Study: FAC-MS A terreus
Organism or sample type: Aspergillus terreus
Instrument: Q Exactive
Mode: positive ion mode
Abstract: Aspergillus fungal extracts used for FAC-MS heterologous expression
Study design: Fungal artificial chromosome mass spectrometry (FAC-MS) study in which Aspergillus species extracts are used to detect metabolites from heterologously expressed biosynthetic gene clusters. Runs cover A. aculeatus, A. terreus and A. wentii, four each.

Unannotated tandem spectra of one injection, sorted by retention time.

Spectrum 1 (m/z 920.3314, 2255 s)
top, above 70% of base peak: 382.1190
high, 30-70%: 105.0341,249.0663
mid, 10-30%: 134.0603,222.0919,362.1385,371.1024,383.1230
low, below 10%: 130.0656,160.0759,173.0964,184.1123,191.1071,196.1123,208.0762,212.1073,224.1076,250.0697,329.1178,338.1283,345.1122,351.1497,355.1073,363.1470,364.1078,368.1394,379.1446,381.0874,391.1179,397.1555,407.1405,423.1444,425.1512,449.1500,453.1458,521.2085

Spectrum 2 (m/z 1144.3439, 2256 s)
top, above 70% of base peak: 382.1180
high, 30-70%: 105.0340,249.0662
mid, 10-30%: 383.1221
low, below 10%: 95.0498,134.0603,250.0696,338.1284,364.1079

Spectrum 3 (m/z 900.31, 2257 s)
top, above 70% of base peak: 191.1069
high, 30-70%: 173.0964,174.0997,192.1103
mid, 10-30%: 193.1131,198.1280
low, below 10%: 105.0340,130.0653,155.0858,175.1030,199.1315,249.0662,250.0696,378.1417,382.1190,383.1225,384.1252,482.1543,483.1568

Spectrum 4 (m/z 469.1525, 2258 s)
top, above 70% of base peak: 105.0340,249.0662
high, 30-70%: 303.1244
mid, 10-30%: 260.0823,264.0769,380.1032
low, below 10%: 86.0971,88.0763,95.0499,106.0374,120.0447,146.0237,160.0759,162.0915,173.0965,210.0762,235.0762,236.0791,248.0825,250.0695,261.0900,262.0980,263.0703,286.0974,291.0641,295.0967,304.1084,304.1277,305.1039,322.3019,323.0913,352.1085,353.0919,381.1057,382.1180,390.1243

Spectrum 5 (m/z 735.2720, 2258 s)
top, above 70% of base peak: 368.1396
mid, 10-30%: 120.0813,249.0663,369.1430
low, below 10%: 105.0342,382.1190

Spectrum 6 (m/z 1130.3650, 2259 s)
top, above 70% of base peak: 368.1393,382.1188
high, 30-70%: 249.0662
mid, 10-30%: 105.0341,369.1427
low, below 10%: 95.0497,120.0811,134.0604,250.0698,338.1283,364.1078,383.1227

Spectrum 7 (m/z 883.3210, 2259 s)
top, above 70% of base peak: 191.1070
high, 30-70%: 173.0965,368.1397
mid, 10-30%: 105.0341,249.0664,250.0699,382.1191,383.1225,384.1253
low, below 10%: 106.0375,120.0814,134.0604,155.0856,174.0998,192.1104,251.0729,329.1179,363.1227,364.1078,365.1124,366.1245,369.1435,377.1389,385.1281,481.1516

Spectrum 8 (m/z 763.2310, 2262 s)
top, above 70% of base peak: 382.1188
high, 30-70%: 105.0340,249.0662
mid, 10-30%: 134.0603
low, below 10%: 250.0699,338.1284,364.1076,383.1222

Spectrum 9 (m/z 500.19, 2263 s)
top, above 70% of base peak: 173.0965,191.1070
mid, 10-30%: 174.0998,192.1103
low, below 10%: 145.1015,155.0858,156.0892,177.0549,317.1177,335.1276

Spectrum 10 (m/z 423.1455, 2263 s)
top, above 70% of base peak: 105.0340,249.0662
high, 30-70%: 134.0603,382.1189
mid, 10-30%: 173.0964,364.1082
low, below 10%: 95.0498,106.0373,175.0870,203.0342,233.0714,250.0697,317.1176,329.1172,335.1280,338.1288,345.1122,367.0815,383.1223

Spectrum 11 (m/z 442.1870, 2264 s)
top, above 70% of base peak: 263.0705,307.0966,331.1326
high, 30-70%: 69.0707,175.1120,275.0704
mid, 10-30%: 203.0341,264.0742,279.1016,281.0806,289.0500,291.0657,293.0811,295.0968,308.1000,319.0600,321.0760,332.1354,351.0860,357.1119
low, below 10%: 173.0965,191.1069,233.0963,235.0755,237.0913,247.0752,251.1071,253.0860,263.1070,265.0859,279.0657,307.0607,309.0762,337.0710,347.1279,369.0965

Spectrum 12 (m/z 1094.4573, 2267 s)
top, above 70% of base peak: 521.2075
high, 30-70%: 160.0759,362.1383,379.1442,407.1398,449.1501,453.1454
mid, 10-30%: 130.0653,184.1123,195.1045,196.1125,208.0757,222.0915,308.0920,363.1461,368.1383,371.1018,381.0867,382.1188,383.1021,425.1511,437.1509,450.1571,465.1448,483.1572,503.1974,522.2109
low, below 10%: 156.0446,391.1438,393.1614,397.1552,421.1562,439.1670,454.1479,475.2035,493.2129

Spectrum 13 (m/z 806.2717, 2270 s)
top, above 70% of base peak: 105.0340,382.1188
high, 30-70%: 249.0661
mid, 10-30%: 134.0603
low, below 10%: 95.0497,250.0693,338.1282,364.1079,368.1391,383.1223

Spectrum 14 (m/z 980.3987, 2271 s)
top, above 70% of base peak: 453.1456,521.2079
high, 30-70%: 160.0759,196.1125,222.0916,362.1385,371.1025,379.1443,407.1398,449.1505
mid, 10-30%: 130.0655,184.1124,195.1046,208.0760,308.0916,344.1282,351.1492,355.1075,363.1465,381.0880,383.1028,421.1553,425.1506,437.1500,450.1580,465.1460,467.1614,475.2026,483.1559,503.1974,522.2113
low, below 10%: 156.0447,170.0601,173.0963,191.1069,212.1071

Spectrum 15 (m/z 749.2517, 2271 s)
top, above 70% of base peak: 368.1390
high, 30-70%: 105.0340,249.0661,382.1187
low, below 10%: 120.0811,134.0602,277.0847,338.1284,364.1079,369.1428,383.1223,457.4005

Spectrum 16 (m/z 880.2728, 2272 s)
top, above 70% of base peak: 382.1189
high, 30-70%: 105.0340,249.0663
mid, 10-30%: 173.0964,191.1069,368.1398,383.1229,457.4009
low, below 10%: 134.0605,184.0738,338.1283,364.1076,369.1425,398.3267

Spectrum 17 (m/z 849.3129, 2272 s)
top, above 70% of base peak: 175.1119
mid, 10-30%: 307.0966,331.1327,368.1393
low, below 10%: 176.1153,203.0341,249.0661,253.0860,263.0705,275.0704,281.0811,293.0809,309.0758,319.1330,337.0701,347.1273,357.1124,365.1379,369.0974,369.1428,375.1226,389.1388,393.1335

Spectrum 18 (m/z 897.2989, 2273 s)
top, above 70% of base peak: 173.0964,191.1069
mid, 10-30%: 382.1189
low, below 10%: 105.0341,155.0856,174.0997,192.1102,249.0660,329.1173,345.1122,363.1227,368.1396,369.1430,377.1396,427.1025,481.1474

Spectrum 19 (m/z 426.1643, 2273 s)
top, above 70% of base peak: 175.1120
mid, 10-30%: 176.1153,307.0967
low, below 10%: 69.0707,121.0288,157.1015,203.0342,263.0705,265.0863,275.0705,279.1020,281.0812,291.0657,293.0811,308.1002,309.0761,319.1333,320.1392,331.1328,332.1363

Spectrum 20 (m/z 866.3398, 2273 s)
top, above 70% of base peak: 175.1121
high, 30-70%: 368.1396
mid, 10-30%: 203.0343,253.0864,281.0813,307.0969,309.0762,331.1329,337.0709,369.0973
low, below 10%: 120.0812,173.0965,176.1153,191.1070,217.0499,235.0756,237.0912,249.0663,263.0707,265.0864,275.0705,291.0656,293.0813,295.0969,319.0603,319.1336,323.0918,325.0705,347.1280,357.1131,363.1591,365.1392,369.1428,375.1233,389.1395,393.1339

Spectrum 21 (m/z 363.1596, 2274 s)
top, above 70% of base peak: 307.0970
high, 30-70%: 331.1330
mid, 10-30%: 275.0708,279.1022,308.1004
low, below 10%: 69.0707,95.0862,97.0655,99.0446,123.0808,149.0236,251.0473,263.0707,263.1072,313.1228,332.1367,345.1485,363.1597

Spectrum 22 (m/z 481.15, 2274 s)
top, above 70% of base peak: 173.0964
high, 30-70%: 403.1184
mid, 10-30%: 187.0757,217.0863,229.0863,243.0656,349.0705,361.0705,391.1180,445.1657,463.1761
low, below 10%: 69.0707,131.0495,155.0857,158.0604,174.0996,175.0390,175.1121,187.0394,201.0187,201.0912,203.1546,210.0553,215.0706,241.0862,257.0812,261.0761,285.0758,333.0758,367.1081,375.1235,399.1599,404.1219,417.1711,421.1286,446.1693

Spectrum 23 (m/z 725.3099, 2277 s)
top, above 70% of base peak: 368.1389
mid, 10-30%: 198.1279,369.1424
low, below 10%: 105.0340,120.0811,130.0654,169.0762,225.1390,249.0660,251.1183,341.1736

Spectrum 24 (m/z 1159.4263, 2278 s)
top, above 70% of base peak: 368.1380
mid, 10-30%: 249.0661,369.1431
low, below 10%: 120.0812

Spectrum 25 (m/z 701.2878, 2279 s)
top, above 70% of base peak: 334.1549,368.1394
mid, 10-30%: 249.0662,335.1584,369.1428
low, below 10%: 86.0972,105.0341,120.0812

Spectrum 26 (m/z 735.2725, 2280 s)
top, above 70% of base peak: 368.1388
mid, 10-30%: 249.0662,369.1427
low, below 10%: 120.0812

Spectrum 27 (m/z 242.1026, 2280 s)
top, above 70% of base peak: 210.0764
mid, 10-30%: 200.1074
low, below 10%: 69.0707,81.0706,95.0861,97.0654,107.0861,109.1016,111.0809,113.0602,121.1017,123.0809,123.1173,135.1172,137.0963,158.0604,182.0966,200.2013,201.1026,201.1109,211.0799

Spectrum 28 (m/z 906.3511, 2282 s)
top, above 70% of base peak: 368.1392
mid, 10-30%: 249.0662,369.1430
low, below 10%: 120.0812,130.0655,160.0760,195.1045,196.1126,222.0916,362.1389,371.1030,379.1442,407.1403,449.1510,453.1458,521.2068

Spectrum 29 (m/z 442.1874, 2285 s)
top, above 70% of base peak: 175.1120
mid, 10-30%: 203.0342,253.0862,281.0813,307.0968,309.0760,331.1325,337.0706
low, below 10%: 55.0187,69.0707,121.0286,176.1154,217.0498,235.0757,237.0912,247.0763,263.0705,265.0862,275.0706,282.0839,291.0654,293.0812,295.0964,310.0793,319.0603,319.1331,323.0918,325.0717,347.1280,357.1125,369.0971,375.1230,393.1345

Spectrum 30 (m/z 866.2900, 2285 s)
top, above 70% of base peak: 175.1120
high, 30-70%: 368.1393
mid, 10-30%: 203.0341,253.0862,281.0811,307.0967,309.0759,331.1327,369.0968
low, below 10%: 120.0812,176.1153,217.0499,235.0759,237.0912,249.0661,263.0705,265.0863,275.0704,291.0653,293.0810,295.0965,319.0602,319.1322,323.0913,325.0705,337.0706,347.1277,349.1438,357.1125,363.1590,365.1385,369.1427,375.1230,389.1389,393.1337

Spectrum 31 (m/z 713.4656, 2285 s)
top, above 70% of base peak: 60.0453,346.3314
high, 30-70%: 310.3105,328.3210,368.1395
mid, 10-30%: 347.3342,369.1427
low, below 10%: 81.0706,95.0861,120.0811,249.0660,280.3003,292.2999,293.2844,298.3117,311.3139,329.3252

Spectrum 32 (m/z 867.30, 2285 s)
top, above 70% of base peak: 175.1119
high, 30-70%: 368.1392
mid, 10-30%: 176.1151,203.0340,253.0860,281.0809,307.0965,309.0757,331.1324,369.0968,369.1423
low, below 10%: 120.0810,173.0962,237.0910,249.0661,263.0704,265.0859,275.0703,282.0841,291.0651,293.0808,308.0997,310.0793,319.0604,319.1327,323.0911,325.0705,332.1358,337.0703,347.1277,365.1387,370.1003,375.1226,389.1388,393.1333,394.1357

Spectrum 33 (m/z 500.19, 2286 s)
top, above 70% of base peak: 173.0964
high, 30-70%: 191.1069
mid, 10-30%: 174.0997,329.1173,387.1229
low, below 10%: 74.0608,155.0859,175.1122,191.0707,192.1103,203.0342,301.1231,317.1175,330.1207,335.1274,345.1118,347.1275,363.1224,371.1278,375.1226,376.1261,377.1383,378.1420,388.1261,393.1350,394.1375,405.1349,433.1294

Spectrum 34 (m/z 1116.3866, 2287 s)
top, above 70% of base peak: 368.1386
high, 30-70%: 382.1188
mid, 10-30%: 249.0661
low, below 10%: 105.0331,120.0802,369.1428,383.1219

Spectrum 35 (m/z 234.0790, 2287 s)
top, above 70% of base peak: 216.1023
mid, 10-30%: 217.1058,234.0792
low, below 10%: 69.0707,101.0602,109.1017,132.0447,148.0396,150.0552,160.0398,171.1382,174.0554,175.1485,178.0504

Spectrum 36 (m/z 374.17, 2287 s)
top, above 70% of base peak: 266.1290
high, 30-70%: 157.0762,185.0712,210.0664,239.1181,242.0925,334.1550
mid, 10-30%: 69.0707,172.0759,198.1280,200.1072,201.0660,201.1151,213.1387,214.1228,224.0821,240.1498,280.1445,319.0600,357.1121
low, below 10%: 176.0707,183.0558,184.0871,211.0704,212.0819,223.1234,225.1393,227.0691,228.0769,228.1379,229.0850,235.0868,265.1215,267.1327,281.1522,317.1286

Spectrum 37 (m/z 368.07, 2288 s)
top, above 70% of base peak: 249.0661
high, 30-70%: 120.0812
mid, 10-30%: 105.0340,277.0849,323.1179,351.1127
low, below 10%: 91.0549,130.0654,234.0791,250.0696,307.1236,350.1282

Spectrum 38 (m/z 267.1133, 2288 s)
top, above 70% of base peak: 120.0448
mid, 10-30%: 98.9848,249.0661
low, below 10%: 95.0862,121.0481,123.0808,225.0661,239.1184,250.0697

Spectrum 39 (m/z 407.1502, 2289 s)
top, above 70% of base peak: 307.0967,331.1326
mid, 10-30%: 275.0703,279.1019,357.1119,375.1229,389.1387
low, below 10%: 69.0707,120.0447,121.0483,247.0758,263.0706,263.1071,276.0749,289.0854,307.0602,308.1000,313.1229,319.0605,332.1357,333.0758,345.1495,351.0865,363.1595,390.1414

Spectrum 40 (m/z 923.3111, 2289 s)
top, above 70% of base peak: 173.0963,175.1119
high, 30-70%: 368.1391,375.1225,387.1227,393.1337,403.1179
mid, 10-30%: 184.1123,186.1279,212.1072,298.0346,307.0966,331.1326
low, below 10%: 69.0707,176.1153,185.1157,191.1066,203.0342,224.1075,249.0659,261.0398,263.0705,275.0706,293.0804,300.0510,337.0699,343.0969,343.1328,345.0754,347.1277,369.1432,377.1380,404.1225,413.1014,431.1125,449.1241
